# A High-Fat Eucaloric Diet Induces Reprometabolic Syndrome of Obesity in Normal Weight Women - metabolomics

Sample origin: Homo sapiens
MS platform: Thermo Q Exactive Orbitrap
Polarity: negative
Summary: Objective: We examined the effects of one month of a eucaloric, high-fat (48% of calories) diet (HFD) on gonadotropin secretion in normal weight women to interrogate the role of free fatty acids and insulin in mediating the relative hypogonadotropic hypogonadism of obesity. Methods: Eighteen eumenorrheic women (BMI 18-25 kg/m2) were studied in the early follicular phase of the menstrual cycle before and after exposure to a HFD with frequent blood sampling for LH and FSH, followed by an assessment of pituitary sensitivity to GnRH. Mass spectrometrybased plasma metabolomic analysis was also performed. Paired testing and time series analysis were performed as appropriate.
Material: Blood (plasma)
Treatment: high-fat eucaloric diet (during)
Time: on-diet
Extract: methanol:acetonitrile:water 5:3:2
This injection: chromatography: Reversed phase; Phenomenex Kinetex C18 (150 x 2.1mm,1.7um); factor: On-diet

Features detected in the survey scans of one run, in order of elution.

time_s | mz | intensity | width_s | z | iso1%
170 | 108.032 | 7.0e4 | 6 | - | -
170 | 220.084 | 6.7e4 | 5 | - | -
170 | 262.085 | 6.2e4 | 3 | - | -
170 | 389.284 | 8.5e4 | 7 | - | -
170 | 534.355 | 8.0e4 | 8 | - | -
170 | 473.385 | 6.7e4 | 5 | - | -
170 | 862.434 | 6.0e4 | 9 | - | -
171 | 403.325 | 1.9e5 | 44 | - | -
171 | 828.576 | 7.3e4 | 11 | - | -
171 | 320.138 | 7.2e4 | 10 | - | -
171 | 747.568 | 6.5e4 | 4 | - | -
171 | 116.923 | 1.8e5 | 10 | - | -
171 | 152.082 | 1.3e5 | 30 | - | -
171 | 211.098 | 9.5e4 | 7 | - | -
171 | 132.030 | 8.5e4 | 2 | - | -
171 | 101.023 | 8.1e4 | 3 | - | -
171 | 271.132 | 7.4e4 | 4 | - | -
171 | 244.120 | 7.2e4 | 4 | - | -
171 | 256.095 | 7.1e4 | 8 | - | -
171 | 121.998 | 6.7e4 | 5 | - | -
171 | 304.132 | 6.3e4 | 4 | - | -
171 | 205.109 | 6.2e4 | 4 | - | -
171 | 281.116 | 5.4e4 | 4 | - | -
171 | 147.055 | 1.2e5 | 8 | - | -
171 | 305.249 | 8.2e4 | 1 | - | -
171 | 224.069 | 8.0e4 | 4 | - | -
171 | 891.468 | 7.9e4 | 23 | - | -
171 | 234.100 | 6.8e4 | 5 | - | -
172 | 163.025 | 6.9e4 | 2 | - | -
172 | 119.035 | 3.8e5 | 4 | - | -
172 | 331.265 | 3.1e5 | 2 | - | -
172 | 537.416 | 2.8e5 | 3 | 1 | 43
172 | 116.924 | 1.7e5 | 3 | - | -
172 | 212.069 | 9.4e4 | 6 | - | -
172 | 172.087 | 6.9e4 | 6 | - | -
172 | 271.095 | 6.8e4 | 6 | - | -
172 | 201.906 | 7.3e4 | 9 | - | -
173 | 834.508 | 2.8e5 | 24 | - | -
173 | 509.362 | 1.2e5 | 2 | - | -
173 | 536.381 | 1.1e5 | 26 | - | -
173 | 750.543 | 9.4e4 | 17 | - | -
173 | 816.578 | 9.1e4 | 28 | - | -
173 | 106.029 | 6.7e4 | 3 | - | -
173 | 98.396 | 5.1e4 | 2 | - | -
173 | 279.233 | 4.7e4 | 2 | - | -
174 | 447.349 | 7.7e4 | 9 | - | -
174 | 341.270 | 1.7e5 | 7 | - | -
175 | 467.374 | 2.7e5 | 3 | 1 | 34
175 | 375.269 | 1.1e5 | 5 | - | -
175 | 389.284 | 7.0e4 | 4 | - | -
175 | 116.923 | 2.5e5 | 6 | - | -
175 | 101.023 | 8.7e4 | 3 | - | -
175 | 101.034 | 8.6e4 | 11 | - | -
175 | 106.047 | 8.5e4 | 3 | - | -
175 | 96.044 | 7.9e4 | 11 | - | -
175 | 92.013 | 6.9e4 | 4 | - | -
175 | 106.051 | 6.4e4 | 3 | - | -
175 | 141.029 | 6.2e4 | 3 | - | -
175 | 299.260 | 5.7e4 | 1 | - | -
175 | 206.076 | 5.3e4 | 4 | - | -
175 | 150.049 | 5.0e4 | 2 | - | -
175 | 149.071 | 4.9e4 | 4 | - | -
176 | 176.065 | 6.3e4 | 5 | - | -
177 | 205.109 | 5.8e4 | 3 | - | -
177 | 219.088 | 1.4e5 | 18 | - | -
177 | 240.108 | 8.2e4 | 2 | - | -
177 | 239.069 | 7.5e4 | 2 | - | -
178 | 242.176 | 3.3e5 | 3 | - | -
178 | 97.003 | 2.3e5 | 3 | - | -
178 | 140.045 | 2.2e5 | 39 | - | -
178 | 157.122 | 1.9e5 | 3 | - | -
178 | 186.042 | 1.4e5 | 2 | - | -
178 | 178.073 | 1.2e5 | 43 | - | -
178 | 121.998 | 1.2e5 | 1 | - | -
178 | 113.071 | 9.3e4 | 14 | - | -
178 | 121.003 | 9.3e4 | 4 | - | -
178 | 132.030 | 8.8e4 | 4 | - | -
178 | 171.030 | 6.0e4 | 3 | - | -
178 | 701.595 | 5.6e4 | 3 | - | -
178 | 174.066 | 2.5e5 | 21 | - | -
178 | 222.078 | 2.2e5 | 9 | - | -
178 | 110.043 | 1.9e5 | 39 | - | -
178 | 129.045 | 1.7e5 | 19 | - | -
178 | 201.097 | 1.7e5 | 11 | - | -
178 | 242.105 | 1.7e5 | 13 | - | -
178 | 149.054 | 1.4e5 | 16 | - | -
178 | 137.054 | 1.3e5 | 29 | - | -
178 | 230.068 | 1.0e5 | 10 | - | -
178 | 133.014 | 9.2e4 | 5 | - | -
178 | 111.038 | 9.1e4 | 7 | - | -
178 | 175.073 | 8.1e4 | 4 | - | -
178 | 273.111 | 7.9e4 | 11 | - | -
178 | 206.104 | 7.7e4 | 2 | - | -
178 | 257.116 | 2.0e5 | 18 | - | -
178 | 240.089 | 1.2e5 | 4 | - | -
178 | 156.944 | 1.1e5 | 2 | - | -
178 | 185.070 | 8.6e4 | 43 | - | -
178 | 186.086 | 8.3e4 | 12 | - | -
179 | 323.221 | 3.7e5 | 2 | - | -
179 | 282.111 | 1.9e5 | 43 | - | -
